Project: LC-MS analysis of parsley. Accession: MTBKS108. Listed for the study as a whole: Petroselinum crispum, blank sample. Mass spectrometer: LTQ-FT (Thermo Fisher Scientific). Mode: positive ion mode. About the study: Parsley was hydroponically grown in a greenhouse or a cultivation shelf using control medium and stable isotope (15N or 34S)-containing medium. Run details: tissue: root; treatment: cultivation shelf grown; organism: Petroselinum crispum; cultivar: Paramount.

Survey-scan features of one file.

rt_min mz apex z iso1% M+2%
12.20 564.213 4.7e4 - - -
12.23 614.351 5.5e4 - - -
12.23 552.915 4.3e4 - - -
12.23 392.125 3.0e4 2 36 -
12.26 691.145 4.6e4 - - -
12.31 383.095 9.6e4 - - -
12.31 552.901 5.0e4 - - -
12.31 221.042 4.4e4 - - -
12.31 418.076 3.9e4 - - -
12.31 789.844 3.7e4 - - -
12.31 221.041 2.9e4 - - -
12.34 996.361 7.1e4 1 36 -
12.34 691.119 6.7e4 - - -
12.34 389.123 4.1e4 - - -
12.36 624.234 8.4e4 1 23 -
12.36 614.321 8.1e4 - - -
12.36 866.335 7.9e4 1 39 -
12.36 614.312 6.5e4 - - -
12.36 345.139 6.4e4 - - -
12.36 543.120 5.6e4 1 24 -
12.36 552.883 5.5e4 - - -
12.36 637.230 4.8e4 - - -
12.36 462.130 4.2e4 - - -
12.36 784.220 3.5e4 - - -
12.36 502.619 3.2e4 - - -
12.36 394.918 3.1e4 - - -
12.39 638.214 1.0e5 1 26 -
12.39 885.248 8.8e4 1 33 -
12.39 552.889 6.6e4 - - -
12.39 441.100 5.1e4 - - -
12.39 789.831 4.5e4 - - -
12.39 1107.322 4.5e4 1 35 -
12.39 623.175 4.4e4 2 41 -
12.39 1155.415 4.4e4 1 26 -
12.39 502.626 4.3e4 - - -
12.39 770.293 4.1e4 - - -
12.39 725.212 3.5e4 - - -
12.39 994.347 3.3e4 1 42 -
12.43 507.192 1.3e5 - - -
12.43 649.218 1.1e5 1 21 37
12.43 505.176 9.4e4 1 16 -
12.43 343.123 6.3e4 - - -
12.43 691.099 5.7e4 - - -
12.43 864.320 5.6e4 1 39 -
12.43 487.166 5.2e4 - - -
12.43 603.153 3.9e4 - - -
12.43 360.150 3.5e4 - - -
12.48 681.231 7.0e4 1 24 -
12.58 1189.434 5.9e4 1 47 17
12.75 490.176 5.8e4 1 18 -
12.75 519.178 5.5e4 - - -
12.75 861.295 3.2e4 - - -
12.78 783.217 7.4e4 - - -
12.78 1407.429 5.7e4 1 68 -
12.78 831.309 4.2e4 - - -
12.78 446.186 3.5e4 - - -
12.78 361.153 3.1e4 - - -
12.81 1302.467 6.4e4 1 63 -
12.81 618.217 3.1e4 1 32 -
12.83 388.181 4.1e4 - - -
12.83 361.134 3.9e4 - - -
12.83 1109.384 3.4e4 - - -
12.83 671.964 2.9e4 - - -
12.85 1369.472 1.3e5 1 65 -
12.85 523.187 1.1e5 1 17 -
12.85 1117.889 7.6e4 - - -
12.85 1369.973 5.0e4 2 167 -
12.85 848.296 4.6e4 1 46 -
12.85 506.179 4.6e4 - - -
12.85 1280.441 3.3e4 - - -
12.85 519.587 3.1e4 - - -
12.85 518.090 3.1e4 - - -
12.85 381.073 2.8e4 - - -
12.88 614.334 8.9e4 - - -
12.88 1198.413 8.8e4 2 98 -
12.88 691.128 7.8e4 - - -
12.88 552.906 7.5e4 - - -
12.88 789.855 4.5e4 - - -
12.88 973.325 3.4e4 - - -
12.88 307.102 3.4e4 - - -
12.88 368.608 3.1e4 - - -
12.88 845.078 2.9e4 - - -
12.88 1353.997 2.8e4 - - -
12.90 1189.406 1.1e5 - - -
12.90 552.899 6.5e4 - - -
12.90 1120.611 5.9e4 - - -
12.90 1108.381 5.8e4 2 97 -
12.90 829.281 5.7e4 1 28 -
12.90 614.341 5.7e4 - - -
12.90 1124.113 5.6e4 - - -
12.90 1127.636 5.1e4 - - -
12.90 502.637 4.7e4 - - -
12.90 1122.359 4.6e4 - - -
12.90 1125.872 4.1e4 - - -
12.90 1189.910 3.8e4 - - -
12.90 344.127 3.7e4 - - -
12.90 502.647 3.5e4 - - -
12.90 363.068 3.3e4 - - -
12.90 1360.466 3.1e4 1 55 -
12.93 1028.359 1.1e5 1 25 -
12.93 811.272 1.1e5 1 37 13
12.93 1117.386 6.3e4 1 73 -
12.93 707.222 4.2e4 1 31 -
12.93 365.105 4.1e4 - - -
12.93 1351.459 3.7e4 - - -
12.93 991.333 3.4e4 - - -
12.93 394.929 3.0e4 - - -
12.95 614.320 9.0e4 - - -
12.95 552.889 8.0e4 - - -
12.95 691.107 7.2e4 - - -
12.95 1009.344 6.0e4 1 45 18
12.95 361.134 5.9e4 1 13 -
12.95 1279.940 5.0e4 - - -
12.97 289.092 8.0e4 - - -
12.97 789.832 4.8e4 - - -
13.00 614.298 8.9e4 - - -
13.00 552.869 7.6e4 - - -
13.00 668.232 5.5e4 - - -
13.00 388.181 5.2e4 - - -
13.00 789.812 4.7e4 - - -
13.00 1027.857 4.2e4 - - -
13.00 1288.446 3.7e4 2 105 -
13.00 394.911 3.5e4 - - -
13.00 687.244 2.9e4 - - -
13.03 552.879 6.3e4 - - -
13.03 342.139 5.7e4 - - -
13.03 1190.410 4.6e4 - - -
13.03 614.291 3.4e4 - - -
13.05 504.192 8.5e4 1 21 -
13.05 363.069 4.4e4 - - -
13.05 1382.166 3.9e4 - - -
13.05 394.924 3.9e4 - - -
13.05 1279.440 3.5e4 - - -
13.05 921.467 3.1e4 - - -
13.08 525.121 6.5e4 1 24 -
13.08 502.628 5.6e4 - - -
13.08 666.245 4.7e4 1 25 -
13.08 687.174 4.5e4 - - -
13.08 1105.748 3.7e4 - - -
13.08 828.298 2.8e4 - - -
13.08 800.302 2.8e4 - - -
13.10 705.185 1.2e5 1 24 10
13.10 684.256 1.0e5 - - -
13.10 846.309 3.8e4 - - -
13.10 1008.361 3.0e4 - - -
13.13 867.238 4.3e4 1 39 -
13.13 502.617 4.1e4 - - -
13.13 652.229 3.4e4 - - -
13.13 394.918 3.3e4 - - -
13.16 1407.429 6.1e4 1 50 31
13.16 547.234 5.4e4 - - -
13.16 1054.819 3.5e4 1 37 -
13.16 552.903 3.5e4 - - -
13.19 1386.498 7.5e4 1 52 -
13.19 1026.372 6.2e4 - - -
13.24 1206.435 9.5e4 - - -
13.27 651.245 7.3e4 1 31 -
13.27 885.248 5.9e4 1 49 -
13.27 1047.302 5.2e4 - - -
13.27 883.256 4.8e4 2 79 -
13.27 490.196 3.7e4 - - -
13.27 831.309 3.2e4 1 39 -
13.27 712.700 3.0e4 1 24 -
13.27 964.284 2.9e4 2 71 -
13.29 1227.365 8.0e4 1 48 18
13.32 1207.438 5.5e4 1 38 -
13.32 541.141 4.3e4 2 49 -
13.35 712.200 4.4e4 1 33 -
13.35 607.171 3.0e4 - - -
13.38 783.216 6.9e4 1 37 -
13.38 614.330 5.0e4 - - -
13.38 552.898 4.3e4 - - -
13.38 1054.316 3.8e4 - - -
13.41 703.269 1.2e5 - - -
13.41 614.309 5.1e4 - - -
13.44 691.095 4.5e4 - - -
13.44 738.151 4.0e4 1 41 -
13.44 1046.389 3.5e4 - - -
13.54 263.016 8.4e4 1 9 6
13.57 272.088 3.4e4 - - -
13.63 487.069 4.9e4 - - -
13.66 305.170 3.7e4 - - -
13.68 922.271 3.1e4 1 26 -
13.71 580.154 9.6e4 1 21 -
13.74 614.343 4.1e4 - - -
13.74 607.117 3.4e4 - - -
13.77 256.081 1.3e5 1 11 -
13.77 249.037 4.6e4 - - -
13.77 742.206 3.5e4 - - -
13.80 885.248 1.2e5 1 31 -
13.80 651.245 8.5e4 1 26 -
13.80 1026.372 8.1e4 1 47 -
13.80 475.074 6.0e4 - - -
13.80 1047.302 5.6e4 - - -
13.80 591.153 4.6e4 - - -
13.80 445.113 4.0e4 - - -
13.80 787.229 3.9e4 - - -
13.80 459.111 3.7e4 - - -
13.80 817.190 3.3e4 - - -
13.80 474.067 3.3e4 - - -
13.80 193.070 3.3e4 - - -
13.80 1206.435 3.2e4 1 47 -
13.80 753.207 3.1e4 1 35 -
13.86 624.234 6.2e4 - - -
13.89 607.208 1.3e5 1 22 -
13.89 638.213 1.2e5 - - -
13.89 622.255 1.2e5 - - -
13.89 659.143 9.8e4 - - -
13.89 662.213 8.4e4 - - -
13.89 307.083 6.7e4 - - -
13.89 465.208 6.4e4 - - -
13.89 883.267 5.2e4 - - -
13.89 812.259 4.8e4 - - -
13.89 342.139 4.7e4 - - -
13.89 683.143 4.6e4 - - -
13.89 645.187 4.3e4 - - -
13.89 301.043 4.2e4 - - -
13.89 305.170 4.1e4 - - -
13.89 691.088 3.9e4 - - -
13.89 425.301 3.7e4 - - -
13.89 645.164 3.5e4 - - -
13.89 750.265 3.2e4 - - -
13.91 392.166 1.3e5 - - -
13.91 962.246 1.2e5 - - -
13.91 519.212 1.2e5 1 23 -
13.91 691.109 1.1e5 - - -
13.91 552.891 1.1e5 - - -
13.91 562.952 1.1e5 - - -
13.91 516.974 1.0e5 - - -
13.91 440.176 9.7e4 - - -
13.91 967.419 9.5e4 - - -
13.91 562.073 9.4e4 - - -
13.91 843.097 9.0e4 - - -
13.91 650.207 9.0e4 1 30 -
13.91 673.222 8.9e4 - - -
13.91 646.176 8.8e4 - - -
13.91 614.740 8.8e4 - - -
13.91 675.750 8.3e4 - - -
13.91 561.196 8.2e4 - - -
13.91 959.680 8.2e4 - - -
13.91 677.021 8.1e4 - - -
13.91 724.287 8.0e4 - - -
13.91 747.090 7.9e4 - - -
13.91 560.323 7.8e4 - - -
13.91 789.835 7.4e4 - - -
13.91 464.176 7.4e4 - - -
13.91 502.629 7.3e4 - - -
13.91 525.167 7.3e4 - - -
13.91 563.834 6.5e4 - - -
13.91 481.135 6.3e4 - - -
13.91 394.926 6.0e4 - - -
13.91 592.244 5.7e4 - - -
13.91 846.070 5.7e4 - - -
13.91 1105.751 5.6e4 - - -
13.91 613.692 5.6e4 - - -
13.91 847.066 5.4e4 - - -
13.91 610.568 5.2e4 - - -
13.91 518.091 4.9e4 - - -
13.91 921.471 4.9e4 - - -
13.91 328.160 4.9e4 - - -
13.91 839.166 4.6e4 - - -
13.91 966.120 4.5e4 - - -
13.91 483.722 4.5e4 - - -
13.91 519.587 4.3e4 2 75 -
13.91 960.961 4.3e4 - - -
13.91 520.715 4.3e4 - - -
13.91 460.746 4.2e4 - - -
13.91 1129.405 4.0e4 - - -
13.91 480.492 4.0e4 - - -
13.91 914.293 3.9e4 - - -
13.91 479.852 3.9e4 - - -
13.91 963.534 3.9e4 - - -
13.91 368.598 3.9e4 - - -
13.91 671.965 3.7e4 - - -
13.91 559.452 3.7e4 - - -
13.91 450.505 3.7e4 - - -
13.91 482.102 3.6e4 - - -
13.91 615.792 3.6e4 - - -
13.91 483.072 3.4e4 - - -
13.91 520.338 3.3e4 - - -
13.91 384.150 3.3e4 - - -
13.91 560.759 3.3e4 - - -
13.91 840.145 3.1e4 - - -
13.91 519.962 3.1e4 - - -
13.91 562.512 3.1e4 - - -
13.91 674.484 3.0e4 - - -
13.91 516.233 2.8e4 - - -
13.94 517.718 1.3e5 - - -
13.94 546.203 1.1e5 - - -
13.94 614.315 9.7e4 - - -
13.94 750.205 9.5e4 - - -
13.94 518.464 7.7e4 - - -
13.94 736.207 7.7e4 - - -
13.94 1120.614 7.6e4 - - -
13.94 1124.113 7.3e4 - - -
13.94 748.644 7.2e4 - - -
13.94 508.171 6.7e4 - - -
13.94 612.647 6.7e4 - - -
13.94 552.880 6.6e4 - - -
13.94 1122.361 6.5e4 - - -
13.94 1382.172 6.4e4 - - -
13.94 1127.636 6.4e4 - - -
13.94 338.144 6.1e4 - - -
13.94 1125.871 5.9e4 - - -
13.94 414.197 5.9e4 - - -
13.94 723.218 5.8e4 - - -
13.94 502.619 5.5e4 - - -
13.94 518.838 5.2e4 - - -
13.94 691.098 5.0e4 - - -
13.94 751.772 4.7e4 - - -
13.94 499.146 4.4e4 - - -
13.94 425.308 4.2e4 - - -
13.94 394.922 4.1e4 - - -
13.94 481.779 3.9e4 - - -
13.94 478.125 3.7e4 - - -
13.94 845.077 3.7e4 - - -
13.94 425.296 3.5e4 - - -
13.94 789.818 3.4e4 - - -
13.94 368.595 3.3e4 - - -
13.94 628.176 3.2e4 - - -
13.94 564.719 3.2e4 - - -
13.94 390.139 3.2e4 - - -
13.94 957.127 3.0e4 - - -
13.94 561.634 2.8e4 - - -
13.96 614.332 1.2e5 - - -
13.96 786.286 1.1e5 1 37 -
13.96 552.900 1.0e5 - - -
13.96 886.340 7.0e4 - - -
13.96 502.637 6.5e4 - - -
13.96 647.214 5.5e4 - - -
13.96 394.933 4.8e4 - - -
13.96 1353.995 3.6e4 - - -
13.96 368.603 3.4e4 - - -
13.96 678.238 3.2e4 - - -
13.96 1343.882 3.0e4 - - -
13.99 321.093 9.7e4 - - -
13.99 552.888 8.3e4 - - -
13.99 488.234 8.3e4 - - -
13.99 256.129 6.5e4 - - -
13.99 385.134 6.1e4 - - -
13.99 685.170 4.4e4 - - -
13.99 321.081 4.2e4 - - -
13.99 256.128 3.1e4 - - -
14.01 531.203 4.5e4 - - -
14.01 755.281 3.1e4 - - -
14.01 635.195 3.0e4 - - -
14.04 744.276 4.2e4 - - -
14.07 765.206 3.8e4 - - -
14.07 627.116 3.7e4 1 22 -
14.10 409.110 3.1e4 - - -
14.13 322.113 6.4e4 1 17 -
14.13 237.060 3.5e4 - - -
14.13 229.155 3.0e4 - - -
14.19 242.990 3.7e4 - - -
14.22 585.106 1.3e5 1 19 7
14.26 564.176 1.2e5 1 20 5
14.26 344.091 3.8e4 1 11 -
14.26 222.061 3.6e4 - - -
14.38 597.038 3.7e4 - - -
14.53 702.265 4.8e4 - - -
14.53 723.195 4.3e4 - - -
14.56 489.192 2.9e4 - - -
14.66 573.106 7.4e4 1 25 -
14.66 552.908 2.9e4 - - -
14.69 342.085 5.4e4 1 15 -
14.72 589.070 6.9e4 1 19 -
14.72 751.135 4.7e4 - - -
14.75 552.177 7.3e4 - - -
14.77 210.060 4.2e4 - - -
14.77 552.888 3.3e4 - - -
14.80 614.321 4.1e4 - - -
14.88 601.046 5.5e4 - - -
14.91 423.017 1.3e5 1 14 7
14.91 402.088 9.0e4 - - -
14.94 437.972 1.0e5 1 11 -
14.99 599.057 5.1e4 1 20 -
14.99 614.333 4.3e4 - - -
15.02 230.989 5.8e4 1 17 -
15.02 786.141 3.0e4 - - -
15.05 210.061 1.2e5 1 9 -
15.05 230.990 1.1e5 1 8 -
15.05 614.327 4.1e4 - - -
15.05 823.034 3.3e4 1 34 -
15.07 210.060 7.4e4 1 15 -
15.07 552.898 3.7e4 - - -
15.07 691.117 3.6e4 - - -
15.18 691.140 3.2e4 - - -
15.18 524.102 3.1e4 1 21 -
15.21 614.350 4.3e4 - - -
15.21 552.917 3.5e4 - - -
15.24 615.125 3.7e4 - - -
15.29 855.170 4.1e4 - - -
15.32 646.067 3.6e4 - - -
15.35 617.114 7.0e4 1 26 -
15.35 614.339 3.0e4 - - -
15.38 455.048 6.8e4 1 17 -
15.41 663.143 3.9e4 1 27 -
15.54 588.062 3.0e4 - - -
17.37 259.092 7.4e4 1 11 -
17.56 259.092 6.0e4 - - -
